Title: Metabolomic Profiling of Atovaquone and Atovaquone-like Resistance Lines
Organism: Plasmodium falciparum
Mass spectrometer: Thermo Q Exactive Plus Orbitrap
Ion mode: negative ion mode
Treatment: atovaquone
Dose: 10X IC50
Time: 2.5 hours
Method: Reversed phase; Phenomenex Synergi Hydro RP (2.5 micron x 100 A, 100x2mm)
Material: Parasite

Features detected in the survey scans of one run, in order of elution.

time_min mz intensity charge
7.50 164.889 2.0e5 -
7.50 223.020 1.8e5 -
7.50 88.988 1.8e5 -
7.50 349.054 1.5e5 -
7.50 162.893 1.5e5 -
7.50 145.087 1.2e5 -
7.50 149.045 1.1e5 -
7.51 265.169 6.0e5 1
7.51 211.074 3.6e5 -
7.51 186.966 1.8e5 -
7.51 162.888 1.4e5 -
7.51 208.075 1.4e5 -
7.51 161.889 1.3e5 -
7.51 195.043 1.2e5 -
7.51 213.071 1.2e5 -
7.51 210.090 1.2e5 -
7.51 158.890 1.2e5 -
7.51 322.171 9.8e4 -
7.51 160.893 9.5e4 -
7.51 248.142 9.0e4 -
7.51 159.894 8.7e4 -
7.52 153.869 5.4e5 -
7.52 193.035 3.8e5 1
7.52 249.174 3.5e5 1
7.52 155.866 2.9e5 -
7.52 198.054 1.6e5 -
7.52 194.095 1.4e5 -
7.52 250.158 9.7e4 -
7.52 230.914 9.2e4 -
7.52 549.062 9.1e4 -
7.52 328.937 8.7e4 -
7.53 270.140 5.1e5 1
7.53 340.995 1.6e5 -
7.53 118.969 1.5e5 -
7.53 424.966 1.4e5 -
7.53 371.005 9.8e4 -
7.54 116.972 4.4e5 -
7.54 156.925 3.9e5 -
7.54 152.872 3.0e5 -
7.54 290.088 2.9e5 1
7.54 192.959 2.4e5 -
7.54 154.869 2.4e5 -
7.54 252.905 1.8e5 -
7.54 489.041 1.3e5 -
7.54 138.890 1.2e5 -
7.54 178.858 1.0e5 -
7.54 402.071 9.7e4 -
7.55 201.802 6.4e5 -
7.55 272.089 3.8e5 1
7.55 294.999 3.7e5 1
7.55 193.816 3.1e5 -
7.55 264.988 2.6e5 -
7.55 399.948 1.6e5 1
7.55 160.842 1.4e5 -
7.55 162.839 1.3e5 -
7.55 266.986 1.0e5 -
7.56 232.801 6.4e5 -
7.56 231.803 6.3e5 -
7.56 234.799 6.2e5 -
7.56 233.800 6.2e5 -
7.56 228.804 6.1e5 -
7.56 236.804 3.9e5 -
7.56 233.803 3.9e5 -
7.56 238.801 3.7e5 -
7.56 235.800 3.6e5 -
7.56 232.799 3.5e5 -
7.56 238.796 3.0e5 -
7.56 235.797 2.1e5 -
7.56 236.796 2.1e5 -
7.56 190.905 1.5e5 -
7.56 316.981 1.4e5 -
7.56 237.797 1.3e5 -
7.56 192.902 1.2e5 -
7.56 286.970 9.8e4 -
7.56 252.844 9.3e4 -
7.57 180.860 3.2e5 -
7.57 240.798 1.2e5 -
7.57 176.859 1.0e5 -
7.58 177.860 2.2e5 -
7.58 174.861 2.1e5 -
7.58 178.859 2.0e5 -
7.58 206.870 1.9e5 -
7.58 182.861 1.3e5 -
7.58 179.860 1.2e5 -
7.58 208.867 1.2e5 -
7.58 182.857 1.0e5 -
7.61 148.864 1.1e5 -
7.65 201.101 6.6e5 -
7.65 148.864 1.3e5 -
7.65 366.960 1.3e5 -
7.65 162.842 9.5e4 -
7.67 290.965 1.8e5 -
7.67 127.017 1.7e5 -
7.68 116.035 2.9e5 -
7.68 208.980 2.8e5 1
7.68 124.991 1.8e5 -
7.68 182.023 1.6e5 -
7.69 228.965 5.1e5 1
7.72 253.101 2.7e5 1
7.72 89.033 1.4e5 -
7.72 197.022 8.8e4 -
7.73 162.842 1.3e5 -
7.73 89.015 9.3e4 -
7.73 459.007 9.0e4 -
7.74 260.088 4.2e5 1
7.74 290.088 1.7e5 1
7.74 89.032 1.7e5 -
7.74 366.161 1.2e5 -
7.74 257.095 1.0e5 -
7.75 144.035 5.5e5 -
7.75 146.032 3.5e5 -
7.75 364.164 2.4e5 -
7.75 89.016 1.6e5 -
7.76 140.986 2.1e5 -
7.76 164.839 1.3e5 -
7.77 148.864 2.1e5 -
7.79 329.039 4.0e5 1
7.79 229.083 3.6e5 1
7.79 269.054 3.0e5 1
7.79 439.096 2.2e5 1
7.79 362.167 1.8e5 -
7.81 193.002 5.8e5 1
7.81 114.020 5.2e5 1
7.81 158.022 4.6e5 1
7.81 319.044 3.4e5 -
7.82 119.035 4.0e5 -
7.82 420.227 2.5e5 1
7.82 418.230 2.0e5 1
7.82 89.013 1.0e5 -
7.83 122.976 3.8e5 -
7.83 276.984 1.3e5 -
7.84 214.984 4.2e5 1
7.84 239.044 3.4e5 1
7.84 387.045 2.9e5 1
7.84 157.004 1.0e5 -
7.85 256.951 2.0e5 -
7.85 149.045 1.2e5 -
7.86 94.925 6.5e5 -
7.86 249.881 4.0e5 -
7.86 326.989 2.6e5 -
7.86 254.878 1.8e5 -
7.86 173.057 1.6e5 -
7.86 286.970 1.6e5 -
7.86 201.038 1.6e5 -
7.86 251.878 1.2e5 -
7.86 179.056 1.0e5 -
7.86 314.905 8.7e4 -
7.86 192.902 8.7e4 -
7.87 252.881 6.1e5 -
7.87 357.071 5.6e5 1
7.87 250.880 4.0e5 -
7.87 246.882 3.8e5 -
7.87 137.892 2.8e5 -
7.87 248.880 2.7e5 -
7.87 254.883 2.4e5 -
7.87 251.881 2.1e5 -
7.87 252.877 1.4e5 -
7.87 190.905 1.3e5 -
7.87 212.887 1.2e5 -
7.87 290.099 1.1e5 -
7.87 170.911 9.8e4 -
7.88 297.014 5.0e5 1
7.88 256.996 2.6e5 -
7.88 274.104 1.6e5 -
7.88 429.057 1.5e5 -
7.88 318.996 1.3e5 -
7.88 96.922 1.0e5 -
7.89 132.900 3.5e5 -
7.89 136.026 2.6e5 -
7.89 399.083 2.3e5 -
7.89 298.963 1.8e5 -
7.89 247.014 1.5e5 -
7.89 116.035 1.3e5 -
7.89 94.981 1.3e5 -
7.89 89.033 1.3e5 -
7.90 146.983 6.6e5 -
7.90 148.980 2.4e5 -
7.90 168.914 1.8e5 -
7.90 187.042 1.6e5 -
7.90 196.895 1.1e5 -
7.91 135.027 6.3e5 -
7.91 181.030 1.3e5 -
7.91 134.031 1.3e5 -
7.91 227.030 1.2e5 -
7.91 179.034 1.0e5 -
7.92 218.090 2.6e5 -
7.92 114.024 1.7e5 -
7.92 194.956 1.4e5 -
7.93 189.058 2.2e5 -
7.94 218.067 1.4e5 -
7.94 133.031 1.2e5 -
7.94 180.007 9.2e4 -
7.95 192.958 4.4e5 -
7.95 216.093 3.9e5 1
7.95 300.049 3.4e5 1
7.95 129.032 1.8e5 -
7.95 156.991 1.7e5 -
7.96 226.012 6.4e5 1
7.96 185.994 6.3e5 -
7.96 257.078 3.6e5 1
7.96 247.994 1.3e5 -
7.97 210.038 6.3e5 1
7.97 187.991 2.0e5 -
7.97 240.049 1.3e5 -
7.97 286.024 1.0e5 -
7.97 196.023 8.7e4 -
8.00 287.052 2.7e5 1
8.00 240.028 2.3e5 -
8.00 265.169 1.5e5 -
8.01 161.889 1.1e5 -
8.02 284.155 2.9e5 -
8.02 187.001 2.4e5 -
8.02 85.008 2.0e5 -
8.02 151.038 1.4e5 -
8.02 248.975 1.3e5 -
8.02 139.017 1.3e5 -
8.02 148.959 9.8e4 -
8.03 246.978 4.0e5 -
8.03 370.010 3.6e5 1
8.03 192.988 3.5e5 -
8.03 168.944 3.1e5 -
8.03 432.010 2.8e5 1
8.03 146.962 2.5e5 -
8.03 208.962 2.0e5 -
8.03 286.152 2.0e5 -
8.03 133.014 1.7e5 -
8.03 210.090 1.3e5 -
8.03 272.155 1.1e5 -
8.03 416.037 1.0e5 -
8.03 170.941 9.6e4 -
8.03 391.992 8.7e4 -
8.04 290.044 4.1e5 1
8.04 201.017 2.2e5 -
8.04 669.074 1.4e5 1
8.04 229.156 1.3e5 -
8.04 248.142 1.0e5 -
8.05 139.038 1.2e5 -
8.05 318.077 8.8e4 -
8.05 154.992 8.7e4 -
8.06 119.035 5.3e5 -
8.06 239.059 2.9e5 1
8.07 211.074 4.5e5 -
8.07 285.086 1.9e5 1
8.07 301.060 1.2e5 -
8.07 261.041 1.0e5 -
8.08 204.124 1.1e5 -
8.08 147.030 8.8e4 -
8.09 345.276 1.9e5 -
8.09 281.979 1.2e5 -
8.09 188.963 1.1e5 -
8.10 289.033 5.6e5 -
8.10 131.010 1.1e5 -
8.12 267.066 3.1e5 1
8.12 347.032 8.6e4 -
8.13 205.983 2.4e5 -
8.13 158.890 1.0e5 -
8.14 271.037 1.9e5 -
8.15 118.969 3.5e5 -
8.15 155.011 1.8e5 -
8.15 119.032 1.7e5 -
8.15 131.944 1.6e5 -
8.15 153.015 1.4e5 -
8.15 129.015 1.4e5 -
8.15 215.054 1.4e5 -
8.15 154.015 1.3e5 -
8.15 165.035 1.1e5 -
8.15 152.019 1.1e5 -
8.15 208.983 1.1e5 -
8.16 186.966 3.1e5 -
8.16 145.087 1.9e5 -
8.16 157.012 1.8e5 -
8.16 164.889 1.6e5 -
8.16 109.008 1.6e5 -
8.16 213.071 1.6e5 -
8.16 102.957 1.2e5 -
8.16 341.026 8.8e4 -
8.17 149.045 1.6e5 -
8.17 195.043 1.4e5 -
8.17 264.137 1.0e5 -
8.18 322.045 2.5e5 -
8.18 208.075 9.5e4 -
8.19 159.103 6.5e5 1
8.19 162.996 1.9e5 -
8.19 162.888 1.1e5 -
8.19 198.976 1.1e5 -
8.19 175.097 9.8e4 -
8.19 140.977 9.5e4 -
8.20 125.023 1.2e5 -
8.20 118.927 9.6e4 -
8.22 218.006 3.0e5 1
8.23 299.006 6.0e5 -
8.23 160.999 5.5e5 1
8.24 178.844 2.3e5 -
8.24 164.957 1.9e5 -
8.24 118.890 1.1e5 -
8.24 160.922 9.4e4 -
8.24 162.920 8.9e4 -
8.24 125.003 8.7e4 -
8.25 202.987 5.9e5 1
8.25 114.896 3.2e5 -
8.25 209.004 3.1e5 -
8.25 116.894 3.0e5 -
8.25 305.023 2.1e5 -
8.25 254.959 2.1e5 -
8.25 180.842 2.1e5 -
8.25 284.990 1.4e5 -
8.25 174.947 9.1e4 -
8.25 381.009 8.8e4 -
8.27 327.020 2.1e5 1
8.28 156.991 3.1e5 -
8.28 265.050 2.9e5 1
8.28 169.048 2.4e5 -
8.28 260.976 1.6e5 -
8.28 253.031 1.1e5 -
8.28 174.992 1.0e5 -
8.29 283.070 2.8e5 -
8.29 149.043 2.4e5 -
8.29 115.040 1.9e5 -
8.29 195.099 1.5e5 -
8.29 220.996 1.0e5 -
8.29 181.009 9.5e4 -
8.30 143.991 1.4e5 -
8.30 122.033 9.5e4 -
8.30 117.036 8.8e4 -
8.31 329.097 1.1e5 -
8.32 226.145 1.7e5 -
8.32 229.069 1.3e5 -
8.33 251.071 3.0e5 -
8.34 426.036 2.3e5 1
8.34 491.086 1.5e5 1
8.35 364.035 2.2e5 1
8.38 711.137 1.4e5 -
8.38 342.053 1.4e5 -
8.39 272.089 3.5e5 1
8.40 406.002 4.4e5 1
8.40 536.096 9.2e4 -
8.41 253.060 1.9e5 1
8.42 218.086 9.9e4 -
8.43 651.107 1.1e5 1
8.44 306.021 1.7e5 -
8.44 187.072 8.9e4 -
8.45 229.012 4.4e5 -
8.45 215.033 2.2e5 -
8.47 404.045 3.4e5 1
8.49 410.062 1.5e5 1
8.49 109.008 1.1e5 -
8.53 235.119 1.1e5 -
8.54 154.928 3.9e5 -
8.54 156.925 1.2e5 -
8.54 117.036 1.1e5 -
8.55 128.035 2.4e5 -
8.55 92.928 1.2e5 -
8.55 119.032 1.2e5 -
8.55 215.054 1.2e5 -
8.56 195.099 1.6e5 -
8.56 147.047 8.7e4 -
8.57 149.043 1.8e5 -
8.57 284.155 8.7e4 -
8.58 204.124 3.5e5 -
8.58 219.087 1.6e5 -
8.58 237.091 1.3e5 -
8.58 125.003 9.1e4 -
8.58 94.925 9.0e4 -
8.60 192.958 2.1e5 -
8.61 196.092 5.6e5 1
8.61 157.087 1.9e5 -
8.61 162.996 1.8e5 -
8.61 260.976 1.7e5 -
8.61 146.983 1.6e5 -
8.61 186.046 1.4e5 -
8.62 229.069 1.6e5 -
8.62 118.927 1.1e5 -
8.62 122.033 1.1e5 -
8.62 195.043 9.5e4 -
8.63 160.999 4.9e5 -
8.63 267.046 2.3e5 -
8.63 162.931 1.3e5 -
8.63 247.014 1.0e5 -
8.64 222.999 1.8e5 -
8.64 164.957 1.7e5 -
8.64 157.012 1.5e5 -
8.65 160.935 3.4e5 -
8.65 118.969 2.8e5 -
8.65 85.029 1.3e5 -
8.65 253.031 1.2e5 -
8.65 174.947 1.0e5 -
8.65 291.008 8.9e4 -
8.66 198.054 1.0e5 -
8.66 216.928 9.4e4 -
8.66 262.166 8.8e4 -
8.69 146.966 2.2e5 -
8.70 281.081 1.1e5 -
8.71 267.066 2.8e5 1
8.75 119.947 3.9e5 -
8.75 121.944 1.4e5 -
8.77 174.002 2.9e5 -
8.77 97.965 1.9e5 -
8.77 301.981 1.3e5 -
8.77 225.927 1.1e5 -
8.78 159.965 3.8e5 -
